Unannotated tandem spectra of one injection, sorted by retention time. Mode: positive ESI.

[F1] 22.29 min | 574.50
550.6267 | 100; 561.3717 | 49; 551.6271 | 45; 551.4980 | 36; 371.2291 | 24; 565.5339 | 18; 552.6321 | 17; 570.4561 | 17; 562.3796 | 16; 569.4298 | 15; 283.2614 | 15; 313.2735 | 14; 133.0872 | 12; 552.5081 | 11

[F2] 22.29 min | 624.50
610.1815 | 100; 355.0679 | 65; 611.1863 | 61; 612.1782 | 56; 607.4632 | 49; 605.4033 | 36; 356.0690 | 28; 613.1765 | 25; 611.3571 | 24; 357.0649 | 23; 621.4576 | 20; 577.5172 | 18; 221.0828 | 18; 601.4486 | 17

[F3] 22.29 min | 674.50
663.4542 | 100; 672.5242 | 52; 664.4575 | 49; 670.5341 | 40; 551.3218 | 27; 607.3906 | 26; 411.3026 | 22; 656.5405 | 22; 665.4545 | 21; 657.5342 | 20; 425.3232 | 18; 658.5125 | 18; 429.0880 | 16; 671.5328 | 16

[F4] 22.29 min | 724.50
705.5089 | 100; 716.5484 | 98; 719.5269 | 77; 717.5461 | 76; 707.4973 | 72; 701.4073 | 52; 721.5083 | 51; 706.5000 | 48; 709.5016 | 45; 708.5012 | 40; 718.5709 | 38; 722.5219 | 37; 714.5950 | 34; 720.5300 | 30

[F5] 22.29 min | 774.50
761.5876 | 100; 760.5931 | 84; 758.2240 | 64; 759.2386 | 45; 762.5757 | 38; 743.6234 | 37; 754.6226 | 36; 760.2141 | 35; 752.6324 | 33; 759.5631 | 29; 561.8440 | 27; 765.5284 | 27; 763.5494 | 26; 507.4418 | 25

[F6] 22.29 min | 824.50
801.6051 | 100; 800.6061 | 75; 817.6655 | 73; 820.5700 | 59; 821.5710 | 58; 804.6136 | 53; 812.6034 | 50; 816.6982 | 49; 819.5917 | 49; 815.6838 | 47; 815.5909 | 46; 603.7047 | 46; 802.6300 | 44; 550.7045 | 42

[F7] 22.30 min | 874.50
855.5956 | 100; 860.5742 | 98; 861.4504 | 88; 645.5614 | 85; 851.6429 | 82; 869.7244 | 80; 486.5457 | 79; 866.6619 | 78; 871.6210 | 76; 872.6146 | 75; 863.5680 | 70; 666.4830 | 68; 859.7225 | 67; 871.7205 | 66

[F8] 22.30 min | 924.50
922.0145 | 100; 902.7334 | 49; 692.3668 | 46; 708.3455 | 46; 906.2569 | 45; 906.6826 | 41; 917.6663 | 41; 634.4291 | 40; 904.6666 | 37; 913.5900 | 36; 903.4715 | 36; 908.2484 | 32; 636.4111 | 32; 710.3397 | 31

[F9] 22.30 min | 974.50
710.3578 | 100; 959.8737 | 76; 957.6908 | 73; 918.1756 | 64; 951.5706 | 62; 971.3253 | 58; 960.5962 | 58; 960.8810 | 55; 966.7468 | 53; 969.8309 | 53; 916.1398 | 51; 696.3847 | 49; 958.7355 | 47; 965.6951 | 45

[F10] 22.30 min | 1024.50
1008.0602 | 100; 1014.0736 | 91; 708.3668 | 89; 1004.0843 | 87; 856.1955 | 80; 1006.0569 | 78; 1002.7002 | 68; 1010.0653 | 66; 1009.6531 | 59; 1003.7376 | 59; 1017.6328 | 56; 1018.7008 | 50; 1013.6810 | 47; 1004.5291 | 47

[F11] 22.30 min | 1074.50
1061.7288 | 100; 1056.6837 | 88; 1069.8042 | 84; 1053.6084 | 83; 1068.6434 | 75; 1055.2749 | 75; 1067.6884 | 72; 1058.8822 | 67; 1057.3569 | 58; 1063.6025 | 50; 1060.0912 | 50; 1058.7628 | 46; 1070.7582 | 42; 1054.3145 | 42

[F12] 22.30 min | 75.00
59.0495 | 100; 60.0454 | 38; 69.0446 | 28; 70.0656 | 12; 53.0026 | 11; 53.0378 | 11; 61.0301 | 10; 65.0384 | 8; 51.0222 | 8; 73.0652 | 6; 72.0809 | 5; 60.0810 | 5

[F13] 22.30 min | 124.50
59.0492 | 100; 122.0949 | 58; 65.0383 | 54; 73.0650 | 47; 108.0798 | 46; 77.0378 | 38; 118.0844 | 37; 93.0567 | 36; 109.0091 | 32; 107.0740 | 32; 79.0528 | 32; 121.0288 | 30; 121.0873 | 27; 106.0650 | 26

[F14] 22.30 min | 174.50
158.1537 | 100; 149.0224 | 34; 135.1029 | 18; 159.1557 | 18; 73.0653 | 17; 93.0579 | 16; 158.0943 | 16; 152.1425 | 13; 102.0911 | 13; 170.0959 | 12; 57.0696 | 12; 157.0876 | 10; 121.0259 | 10; 107.0808 | 10

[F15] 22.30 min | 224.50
149.0250 | 100; 205.1591 | 86; 220.1792 | 39; 219.1759 | 24; 177.1293 | 23; 159.0674 | 20; 145.1029 | 19; 207.1695 | 16; 206.1664 | 16; 158.0280 | 15; 141.0008 | 15; 121.0282 | 14; 177.0540 | 14; 95.0863 | 14

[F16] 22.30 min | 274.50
149.0228 | 100; 270.2794 | 32; 150.0246 | 10; 271.2824 | 8; 205.0864 | 8; 158.1525 | 6; 256.2982 | 6; 57.0695 | 6

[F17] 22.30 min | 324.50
312.3608 | 100; 241.1795 | 37; 185.1168 | 36; 315.2534 | 28; 313.3642 | 25; 139.1119 | 21; 112.8954 | 11; 151.0947 | 11; 270.2768 | 10; 313.2705 | 10; 147.0792 | 10; 281.2428 | 10; 121.0992 | 10; 183.1058 | 9

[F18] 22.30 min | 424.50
171.1378 | 100; 195.1219 | 72; 391.3384 | 42; 149.0223 | 37; 133.0862 | 26; 112.8945 | 20; 341.0154 | 18; 420.3304 | 17; 185.1182 | 17; 89.0599 | 16; 239.1491 | 16; 407.3388 | 16; 415.2729 | 13; 273.0912 | 13

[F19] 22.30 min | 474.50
239.1498 | 100; 283.1763 | 99; 452.3973 | 50; 133.0867 | 42; 435.3683 | 40; 89.0598 | 31; 453.4005 | 27; 445.1211 | 23; 341.0190 | 23; 177.1139 | 22; 284.1798 | 15; 429.0896 | 14; 221.1181 | 12; 436.3727 | 12

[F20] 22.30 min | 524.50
281.0506 | 100; 517.3475 | 66; 327.2018 | 54; 235.1662 | 34; 503.1051 | 33; 522.5822 | 33; 282.0488 | 30; 508.5800 | 28; 519.1364 | 28; 219.1727 | 23; 487.4467 | 20; 283.0479 | 20; 133.0855 | 20; 518.3526 | 19

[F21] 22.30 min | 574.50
550.6274 | 100; 551.6272 | 49; 551.4960 | 33; 561.3721 | 32; 371.2266 | 19; 569.4304 | 17; 570.4510 | 17; 561.4739 | 16; 571.4504 | 15; 563.4572 | 15; 283.2600 | 15; 562.3745 | 14; 550.4889 | 14; 133.0844 | 13

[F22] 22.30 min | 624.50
610.1865 | 100; 355.0704 | 67; 611.1818 | 61; 612.1782 | 50; 607.4642 | 47; 611.3661 | 29; 605.4275 | 26; 356.0662 | 23; 281.0506 | 20; 221.0846 | 20; 606.4334 | 18; 617.4587 | 18; 621.4804 | 17; 609.4714 | 16

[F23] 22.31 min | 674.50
663.4573 | 100; 672.5294 | 58; 664.4578 | 52; 656.5408 | 32; 607.3929 | 28; 670.5575 | 25; 411.3033 | 25; 551.3287 | 24; 429.0855 | 21; 425.3288 | 20; 671.5439 | 20; 495.2635 | 20; 397.2940 | 19; 523.4725 | 17

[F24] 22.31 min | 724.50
705.4988 | 100; 716.5478 | 79; 719.5251 | 65; 721.5187 | 62; 707.5044 | 58; 717.5510 | 50; 706.5197 | 45; 708.5135 | 44; 701.4095 | 42; 712.5917 | 35; 722.5174 | 35; 720.5259 | 35; 709.5016 | 27; 714.5712 | 25

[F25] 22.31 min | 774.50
761.5492 | 100; 758.2249 | 83; 763.5847 | 82; 760.5867 | 79; 760.2244 | 76; 758.5771 | 76; 762.6024 | 75; 759.2221 | 75; 765.5434 | 63; 754.6246 | 57; 761.6055 | 53; 766.5327 | 47; 743.6306 | 44; 755.5383 | 44

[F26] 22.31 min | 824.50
812.6282 | 100; 817.6483 | 81; 800.6082 | 68; 814.6248 | 62; 603.7083 | 60; 551.5046 | 59; 624.6240 | 57; 821.5273 | 55; 518.6207 | 47; 807.6354 | 46; 601.7020 | 46; 442.7000 | 46; 810.5453 | 44; 444.6977 | 43

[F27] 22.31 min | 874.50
861.6543 | 100; 863.6589 | 98; 869.6741 | 98; 671.4540 | 98; 860.6982 | 87; 854.5790 | 86; 871.6796 | 85; 863.5712 | 80; 645.5620 | 73; 865.6040 | 65; 858.4651 | 64; 664.4992 | 63; 859.6886 | 62; 613.4767 | 56

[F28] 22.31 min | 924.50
922.0103 | 100; 921.6362 | 78; 692.3835 | 68; 920.7169 | 61; 901.5948 | 55; 687.4276 | 52; 915.7788 | 51; 914.7985 | 50; 710.3354 | 45; 916.7360 | 44; 906.2550 | 43; 712.3667 | 43; 636.4105 | 42; 920.4485 | 40

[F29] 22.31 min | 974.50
957.8492 | 100; 971.8727 | 93; 710.3433 | 93; 858.2427 | 91; 970.8858 | 89; 955.8151 | 85; 959.7291 | 85; 708.3594 | 80; 972.8121 | 78; 956.8396 | 78; 961.7765 | 74; 967.8119 | 71; 968.2274 | 67; 958.5781 | 66

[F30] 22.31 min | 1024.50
1009.9294 | 100; 1011.5303 | 100; 1006.0845 | 96; 1002.4979 | 88; 1004.0699 | 85; 1014.5760 | 81; 1002.0682 | 81; 1008.0651 | 67; 1011.7983 | 66; 1010.5898 | 66; 1001.7220 | 59; 1010.0708 | 55; 1015.8945 | 52; 1008.7679 | 51

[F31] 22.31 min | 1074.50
1068.6377 | 100; 1070.7345 | 97; 1062.1890 | 64; 1051.6499 | 63; 1052.6326 | 56; 1071.8861 | 54; 1053.3517 | 49; 1070.3002 | 43; 1071.6410 | 43; 958.1541 | 40; 1067.6854 | 35; 1060.8362 | 35; 1066.7169 | 32; 1058.9266 | 32

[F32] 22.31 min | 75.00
59.0484 | 100; 60.0437 | 38; 69.0444 | 24; 61.0271 | 22; 70.0641 | 19; 53.0379 | 16; 53.0012 | 11; 72.0428 | 9; 68.0493 | 9; 51.0219 | 7; 73.0641 | 6; 70.0444 | 6; 55.0533 | 5; 60.0808 | 5

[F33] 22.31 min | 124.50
59.0494 | 100; 93.0593 | 62; 122.0965 | 61; 73.0659 | 61; 65.0390 | 54; 77.0400 | 44; 108.0803 | 44; 106.0675 | 40; 121.0288 | 37; 107.0740 | 35; 109.0114 | 35; 91.0551 | 31; 79.0545 | 30; 72.0808 | 30

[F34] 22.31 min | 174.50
158.1550 | 100; 149.0254 | 19; 170.0966 | 15; 135.1028 | 15; 102.0921 | 15; 73.0646 | 10; 151.1095 | 10; 163.1229 | 10; 57.0702 | 9; 172.1015 | 9; 130.0675 | 9; 159.0941 | 8; 93.0629 | 8; 159.1572 | 8

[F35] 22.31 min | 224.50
149.0239 | 100; 205.1596 | 90; 220.1809 | 34; 217.1075 | 24; 145.1008 | 24; 219.1751 | 21; 141.0020 | 17; 177.0571 | 16; 206.1633 | 16; 214.0938 | 16; 133.0984 | 16; 177.1278 | 16; 131.0868 | 15; 159.0640 | 14

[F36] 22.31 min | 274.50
149.0229 | 100; 270.2794 | 30; 150.0259 | 10; 205.0869 | 8; 271.2822 | 8; 256.2977 | 6; 158.1530 | 5; 57.0700 | 5; 121.0280 | 5

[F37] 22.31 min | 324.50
312.3626 | 100; 241.1781 | 40; 185.1167 | 34; 315.2523 | 25; 313.3676 | 22; 112.8948 | 15; 139.1104 | 13; 313.2615 | 12; 317.1094 | 11; 307.2559 | 10; 121.1002 | 10; 98.9829 | 9; 270.2763 | 9; 281.2409 | 9

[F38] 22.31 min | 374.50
149.0247 | 100; 355.0711 | 53; 340.3567 | 43; 267.0014 | 40; 357.0685 | 33; 371.0981 | 28; 195.1264 | 21; 151.0957 | 21; 368.3160 | 20; 368.3864 | 20; 369.3548 | 20; 167.0349 | 18; 129.0532 | 17; 356.0678 | 17

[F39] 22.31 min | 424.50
171.1390 | 100; 195.1237 | 71; 391.3412 | 41; 149.0228 | 36; 133.0856 | 23; 239.1491 | 22; 392.3490 | 18; 341.0186 | 18; 407.3401 | 18; 421.3509 | 18; 408.3670 | 17; 112.8940 | 17; 89.0601 | 16; 403.3071 | 16

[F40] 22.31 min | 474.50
239.1495 | 100; 283.1747 | 96; 133.0862 | 55; 452.3949 | 46; 435.3693 | 38; 445.1197 | 33; 341.0202 | 32; 221.1146 | 30; 89.0593 | 30; 177.1135 | 27; 453.3967 | 25; 429.0878 | 23; 446.1215 | 22; 284.1791 | 16

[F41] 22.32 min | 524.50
281.0506 | 100; 327.1991 | 57; 517.3497 | 51; 508.5787 | 38; 282.0499 | 33; 522.5854 | 32; 519.1409 | 32; 503.1051 | 31; 235.1681 | 28; 487.4386 | 25; 283.0475 | 24; 219.1736 | 22; 415.0357 | 20; 133.0849 | 19

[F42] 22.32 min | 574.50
550.6304 | 100; 551.6270 | 68; 551.5034 | 53; 561.3727 | 47; 371.2286 | 27; 570.4484 | 26; 552.5056 | 20; 283.2609 | 20; 569.4396 | 16; 529.4645 | 14; 563.3795 | 14; 556.4421 | 14; 313.2747 | 14; 566.3964 | 12

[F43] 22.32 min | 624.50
610.1848 | 100; 611.1867 | 62; 355.0694 | 59; 612.1836 | 45; 356.0702 | 32; 607.4661 | 29; 613.1787 | 28; 611.3635 | 24; 605.3997 | 22; 357.0668 | 18; 221.0837 | 16; 577.5090 | 15; 281.0528 | 15; 614.4776 | 15

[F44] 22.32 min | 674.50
663.4585 | 100; 672.5199 | 64; 664.4571 | 54; 607.3914 | 34; 411.3105 | 30; 670.5521 | 28; 425.3289 | 28; 656.5450 | 27; 523.4763 | 23; 551.3284 | 22; 671.5387 | 19; 429.0862 | 19; 495.2677 | 18; 655.4942 | 17

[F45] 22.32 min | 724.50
705.4911 | 100; 719.5269 | 48; 721.5189 | 44; 706.5095 | 39; 701.4095 | 35; 707.5017 | 34; 720.5211 | 33; 708.4985 | 28; 722.5106 | 26; 716.5444 | 25; 702.4173 | 18; 551.4926 | 18; 703.5566 | 17; 709.5120 | 16

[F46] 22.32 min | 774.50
761.5730 | 100; 760.5782 | 75; 758.2215 | 61; 743.6132 | 57; 754.6325 | 53; 759.2167 | 44; 763.5979 | 41; 760.2263 | 39; 762.5485 | 31; 766.5367 | 30; 753.6800 | 27; 744.6201 | 27; 745.6113 | 26; 769.4973 | 25

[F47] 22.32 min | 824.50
800.6074 | 100; 801.5898 | 96; 802.6160 | 85; 814.6371 | 85; 803.6093 | 73; 820.6108 | 67; 804.6176 | 66; 807.6609 | 59; 806.6091 | 55; 817.6131 | 54; 818.5769 | 53; 819.5651 | 53; 805.6209 | 53; 444.6999 | 50

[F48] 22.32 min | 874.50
645.5663 | 100; 855.7330 | 89; 861.6085 | 87; 859.6367 | 85; 863.6598 | 82; 860.7377 | 77; 719.5397 | 77; 560.4863 | 76; 647.5711 | 76; 804.5928 | 75; 670.4979 | 74; 706.5218 | 72; 871.7437 | 71; 855.5500 | 70

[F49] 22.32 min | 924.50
922.0201 | 100; 692.3782 | 71; 906.2665 | 65; 710.3693 | 51; 919.6605 | 49; 909.2495 | 49; 901.7457 | 40; 766.3116 | 35; 708.3405 | 34; 917.6536 | 33; 910.6957 | 32; 920.7006 | 32; 908.5760 | 30; 916.7242 | 29

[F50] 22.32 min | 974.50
959.7493 | 100; 770.3437 | 100; 618.4313 | 89; 957.6282 | 89; 918.1600 | 86; 971.3439 | 82; 966.7556 | 82; 934.1554 | 80; 696.3698 | 79; 965.5601 | 78; 860.2095 | 67; 957.2737 | 67; 682.4059 | 62; 822.2974 | 61

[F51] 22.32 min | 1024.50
1008.0809 | 100; 1011.5565 | 85; 1018.6387 | 48; 1000.7685 | 47; 1022.7227 | 44; 1011.8754 | 43; 1015.5792 | 41; 1012.0750 | 41; 1002.9194 | 39; 1003.7245 | 39; 1002.1592 | 39; 1019.5494 | 35; 964.1271 | 34; 1006.4647 | 33

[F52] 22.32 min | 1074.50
1068.6470 | 100; 1034.1353 | 66; 1063.7740 | 60; 1064.6725 | 53; 1067.4807 | 47; 1067.6820 | 44; 788.2899 | 40; 1058.8098 | 40; 1004.1049 | 39; 1068.1360 | 33; 1056.2654 | 33; 1016.1027 | 32; 992.0984 | 32; 1070.3699 | 30

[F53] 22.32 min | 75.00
59.0498 | 100; 60.0446 | 40; 69.0449 | 27; 53.0390 | 20; 70.0652 | 15; 53.0014 | 15; 61.0281 | 11; 65.0388 | 7; 73.0654 | 6; 51.0232 | 6; 67.0532 | 6; 72.0809 | 6; 55.0519 | 5; 50.0142 | 5

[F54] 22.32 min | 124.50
59.0497 | 100; 122.0966 | 73; 65.0398 | 73; 73.0648 | 58; 106.0666 | 51; 108.0831 | 49; 107.0704 | 48; 93.0591 | 46; 77.0396 | 45; 109.0113 | 40; 118.0867 | 38; 79.0536 | 28; 121.0885 | 27; 92.0515 | 25

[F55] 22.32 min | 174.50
158.1548 | 100; 149.0243 | 27; 135.1048 | 14; 102.0917 | 13; 158.0978 | 13; 73.0660 | 12; 170.0974 | 9; 57.0701 | 9; 93.0609 | 9; 163.1248 | 8; 156.0809 | 8; 159.1584 | 8; 107.0825 | 8; 172.1089 | 8

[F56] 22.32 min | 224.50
149.0228 | 100; 205.1573 | 82; 220.1816 | 37; 219.1732 | 34; 206.1658 | 33; 159.0666 | 23; 133.0970 | 21; 217.1119 | 20; 177.0546 | 18; 221.1163 | 18; 111.1166 | 16; 57.0702 | 16; 69.0689 | 16; 95.0842 | 15

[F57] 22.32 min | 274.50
149.0235 | 100; 270.2808 | 33; 150.0268 | 10; 271.2833 | 7; 205.0857 | 7; 256.3006 | 5; 57.0698 | 4

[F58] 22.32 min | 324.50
312.3624 | 100; 185.1181 | 47; 241.1810 | 38; 313.3652 | 33; 315.2578 | 27; 139.1119 | 23; 313.2747 | 21; 317.1135 | 17; 112.8949 | 15; 114.8929 | 12; 301.1448 | 12; 304.3048 | 12; 240.2277 | 12; 111.1175 | 11

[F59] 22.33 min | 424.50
171.1381 | 100; 195.1236 | 72; 149.0245 | 33; 391.3410 | 32; 133.0851 | 26; 89.0592 | 19; 172.1418 | 19; 185.0802 | 19; 403.3110 | 18; 407.3491 | 18; 341.0205 | 18; 112.8967 | 17; 421.3513 | 16; 408.3721 | 14

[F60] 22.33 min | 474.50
283.1761 | 100; 239.1493 | 98; 452.3937 | 62; 435.3659 | 47; 133.0859 | 47; 445.1225 | 41; 341.0192 | 38; 89.0595 | 30; 429.0897 | 26; 221.1162 | 24; 177.1118 | 21; 446.1239 | 18; 284.1818 | 14; 447.1195 | 14

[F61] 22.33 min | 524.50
281.0518 | 100; 517.3463 | 43; 327.2010 | 41; 503.1051 | 38; 519.1379 | 36; 522.5870 | 35; 282.0511 | 26; 415.0341 | 25; 508.5762 | 25; 283.0481 | 21; 147.0646 | 20; 219.1739 | 20; 235.1688 | 18; 326.9685 | 18

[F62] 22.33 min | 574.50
550.6318 | 100; 551.6325 | 50; 551.5035 | 48; 561.3787 | 22; 570.4572 | 22; 371.2278 | 17; 569.4506 | 16; 552.5131 | 15; 563.3948 | 13; 313.2726 | 13; 283.2655 | 12; 571.4532 | 12; 562.3798 | 11; 565.5692 | 11

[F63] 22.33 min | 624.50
610.1904 | 100; 355.0738 | 73; 611.1877 | 62; 612.1833 | 52; 607.4673 | 27; 356.0723 | 22; 605.4354 | 20; 221.0871 | 19; 613.1827 | 18; 281.0531 | 16; 357.0736 | 15; 621.4258 | 15; 609.4776 | 14; 614.4881 | 14

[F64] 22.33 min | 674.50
663.4569 | 100; 672.5231 | 56; 664.4521 | 49; 670.5579 | 39; 656.5410 | 33; 607.3901 | 29; 658.5176 | 25; 665.4525 | 25; 523.4684 | 24; 537.4888 | 22; 551.3288 | 20; 495.2613 | 20; 509.4584 | 19; 429.0909 | 19

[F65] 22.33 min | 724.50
705.4953 | 100; 716.5540 | 61; 721.5026 | 55; 706.4996 | 50; 707.4975 | 46; 701.4055 | 39; 708.5106 | 39; 719.5342 | 36; 712.5960 | 36; 720.5270 | 30; 714.5901 | 27; 722.5022 | 26; 551.5080 | 25; 663.4500 | 23

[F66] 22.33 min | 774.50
761.5769 | 100; 758.2198 | 88; 760.5750 | 82; 762.5958 | 68; 743.6225 | 54; 754.6057 | 41; 763.5469 | 36; 760.2150 | 35; 764.5635 | 34; 759.2150 | 32; 423.7670 | 30; 758.5720 | 27; 744.6182 | 26; 753.5099 | 26

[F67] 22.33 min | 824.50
803.6249 | 100; 800.6260 | 75; 814.6905 | 61; 821.5425 | 59; 802.5894 | 58; 812.6478 | 50; 801.5981 | 49; 818.6901 | 48; 816.7086 | 47; 817.6105 | 47; 817.6855 | 46; 355.0710 | 45; 805.6833 | 43; 551.5085 | 38

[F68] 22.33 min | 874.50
864.6178 | 100; 871.6913 | 91; 861.6382 | 88; 860.7335 | 86; 863.6602 | 74; 871.5970 | 74; 855.6769 | 68; 861.7520 | 66; 668.4953 | 65; 859.7266 | 64; 562.4803 | 63; 857.6850 | 61; 869.5511 | 59; 865.6103 | 59

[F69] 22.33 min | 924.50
922.0270 | 100; 784.2815 | 71; 905.7032 | 57; 922.5334 | 54; 916.6991 | 54; 921.7100 | 50; 634.4074 | 49; 765.3707 | 49; 910.3856 | 46; 912.5986 | 45; 907.6548 | 45; 903.6450 | 45; 712.3549 | 42; 914.4319 | 42

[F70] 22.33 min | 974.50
971.7921 | 100; 922.1882 | 98; 714.3460 | 76; 960.7531 | 71; 957.8097 | 68; 953.2521 | 68; 638.4205 | 63; 958.2425 | 62; 932.1553 | 59; 708.3676 | 58; 692.3777 | 58; 959.8174 | 57; 963.6667 | 57; 971.3258 | 54

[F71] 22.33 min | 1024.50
1014.8740 | 100; 1008.1069 | 92; 1013.5278 | 92; 1006.0933 | 92; 1015.7239 | 73; 1009.0023 | 69; 712.3523 | 64; 1022.6929 | 62; 1003.7303 | 61; 1013.7720 | 58; 1012.0551 | 58; 1002.4901 | 58; 1017.6158 | 54; 1010.0881 | 54

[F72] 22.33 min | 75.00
59.0500 | 100; 69.0454 | 31; 60.0454 | 29; 53.0034 | 20; 61.0305 | 15; 53.0402 | 13; 72.0821 | 8; 70.0660 | 8; 58.0669 | 7; 55.0528 | 6; 60.0802 | 5; 73.0664 | 5; 65.0394 | 5; 51.0236 | 5

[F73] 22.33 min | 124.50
59.0497 | 100; 108.0809 | 69; 65.0397 | 57; 122.0962 | 53; 73.0654 | 48; 93.0572 | 45; 107.0718 | 44; 77.0393 | 38; 106.0656 | 38; 121.0298 | 35; 72.0821 | 34; 118.0847 | 33; 91.0556 | 32; 109.0783 | 29

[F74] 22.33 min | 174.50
158.1537 | 100; 149.0228 | 32; 73.0654 | 14; 158.0962 | 14; 135.1024 | 13; 163.1241 | 12; 102.0914 | 12; 159.1570 | 11; 170.0971 | 10; 121.0855 | 10; 159.0935 | 9; 172.1015 | 9; 164.1434 | 8; 107.0765 | 8

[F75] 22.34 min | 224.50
149.0227 | 100; 205.1583 | 69; 220.1862 | 35; 207.1703 | 24; 206.1632 | 22; 217.1085 | 21; 133.0948 | 20; 219.1756 | 20; 177.0528 | 18; 119.0858 | 16; 177.1277 | 15; 191.1432 | 15; 203.1451 | 14; 145.1016 | 14

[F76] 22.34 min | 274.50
149.0237 | 100; 270.2805 | 26; 150.0275 | 20; 271.2840 | 8; 205.0863 | 7; 158.1544 | 5; 57.0702 | 4

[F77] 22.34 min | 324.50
312.3649 | 100; 185.1180 | 44; 241.1800 | 39; 315.2539 | 35; 313.3687 | 26; 112.8961 | 23; 139.1117 | 17; 317.1165 | 16; 313.2691 | 15; 304.2956 | 14; 305.2787 | 12; 121.1017 | 12; 249.1871 | 11; 133.0949 | 10

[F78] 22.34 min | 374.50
149.0246 | 100; 355.0714 | 58; 267.0001 | 44; 340.3599 | 35; 356.0731 | 32; 151.0977 | 24; 371.1035 | 24; 369.3515 | 23; 129.0553 | 21; 370.3433 | 21; 167.0341 | 19; 338.3414 | 19; 363.3100 | 19; 357.0738 | 19

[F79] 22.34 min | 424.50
171.1378 | 100; 195.1242 | 78; 391.3399 | 40; 149.0233 | 39; 133.0849 | 30; 403.3036 | 22; 185.0843 | 21; 413.3201 | 20; 239.1506 | 19; 421.3482 | 17; 329.1598 | 17; 89.0587 | 16; 408.3659 | 16; 177.1130 | 15

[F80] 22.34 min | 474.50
239.1498 | 100; 283.1759 | 89; 133.0850 | 47; 435.3620 | 46; 452.3972 | 43; 445.1201 | 28; 341.0166 | 28; 453.3998 | 22; 429.0922 | 21; 89.0592 | 20; 177.1125 | 19; 284.1811 | 16; 221.1162 | 16; 465.3796 | 14

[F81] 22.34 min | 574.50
550.6306 | 100; 551.6328 | 48; 551.5042 | 35; 561.3841 | 26; 570.4475 | 22; 569.4376 | 22; 552.5056 | 18; 371.2266 | 18; 565.4971 | 14; 556.4418 | 13; 283.2649 | 13; 562.3834 | 13; 552.6360 | 11; 313.2780 | 11

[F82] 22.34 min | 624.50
610.1828 | 100; 611.1868 | 63; 355.0707 | 63; 612.1781 | 51; 607.4671 | 39; 605.4296 | 33; 614.4869 | 25; 356.0733 | 23; 221.0860 | 23; 608.4734 | 19; 617.4589 | 19; 613.1870 | 17; 619.4870 | 16; 611.3638 | 15

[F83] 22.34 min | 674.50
663.4524 | 100; 672.5246 | 51; 664.4581 | 43; 670.5541 | 40; 656.5334 | 34; 607.3879 | 30; 425.3261 | 23; 551.3231 | 22; 411.3056 | 20; 523.4748 | 20; 665.4592 | 19; 658.5235 | 18; 537.4866 | 18; 429.0870 | 17

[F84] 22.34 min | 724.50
705.4987 | 100; 719.5197 | 70; 716.5569 | 64; 721.5118 | 64; 707.4974 | 58; 706.5081 | 54; 701.4162 | 49; 708.4993 | 49; 720.5272 | 40; 722.5133 | 37; 702.5420 | 31; 717.5357 | 31; 709.5120 | 28; 702.4087 | 26

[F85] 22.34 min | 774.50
760.5883 | 100; 761.5783 | 87; 759.2164 | 65; 758.2249 | 54; 760.2206 | 47; 765.5328 | 37; 752.5327 | 37; 743.6208 | 31; 761.2111 | 30; 757.5673 | 30; 759.5544 | 29; 744.6276 | 28; 509.4492 | 27; 755.5292 | 26

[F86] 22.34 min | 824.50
800.6011 | 100; 803.6057 | 91; 804.6241 | 80; 812.6118 | 57; 801.6055 | 53; 624.6503 | 50; 807.6343 | 47; 817.6451 | 47; 813.6307 | 47; 806.6096 | 44; 805.6018 | 44; 822.5307 | 44; 817.7041 | 43; 601.7052 | 43

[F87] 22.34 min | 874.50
860.7026 | 100; 861.7079 | 87; 867.5251 | 81; 859.7118 | 80; 859.5378 | 78; 864.5810 | 68; 670.4811 | 63; 856.5516 | 61; 857.6251 | 61; 645.5718 | 60; 863.6705 | 59; 862.6689 | 56; 851.4984 | 56; 866.6636 | 54

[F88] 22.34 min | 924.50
922.0009 | 100; 916.6977 | 83; 689.4140 | 64; 907.2531 | 60; 907.5191 | 60; 708.3642 | 59; 908.2637 | 57; 911.6730 | 55; 905.6805 | 53; 712.3503 | 44; 901.7211 | 43; 911.7948 | 43; 908.7191 | 43; 922.6863 | 42

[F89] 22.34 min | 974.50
856.2039 | 100; 962.6917 | 95; 692.3543 | 77; 959.7537 | 58; 965.6897 | 56; 959.2841 | 56; 957.8121 | 53; 858.2208 | 50; 966.7158 | 48; 953.6675 | 47; 955.6356 | 47; 932.1492 | 47; 965.6035 | 43; 960.7365 | 42

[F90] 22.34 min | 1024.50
1008.0890 | 100; 1012.6714 | 78; 1005.6871 | 73; 1006.1010 | 70; 1002.6976 | 68; 1018.6294 | 61; 1014.7234 | 60; 1019.7023 | 58; 1013.2214 | 55; 1014.7908 | 53; 712.3267 | 50; 1008.7131 | 45; 1006.7703 | 45; 1004.1879 | 45

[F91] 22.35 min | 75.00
59.0504 | 100; 60.0455 | 45; 69.0452 | 32; 61.0288 | 19; 53.0025 | 15; 53.0398 | 13; 65.0392 | 11; 51.0236 | 11; 70.0654 | 11; 55.0537 | 8; 58.0655 | 7; 60.0814 | 7; 50.0176 | 7; 72.0812 | 6

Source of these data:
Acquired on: TripleTOF 5600+
Study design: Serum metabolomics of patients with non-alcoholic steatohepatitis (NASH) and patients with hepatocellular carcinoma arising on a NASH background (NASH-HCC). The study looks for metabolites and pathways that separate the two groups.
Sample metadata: method: SWATH positive mode; run type: blank
Project: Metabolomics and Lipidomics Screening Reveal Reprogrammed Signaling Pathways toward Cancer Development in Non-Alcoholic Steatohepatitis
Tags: NASH, HCC, Cancer, Metabolomics
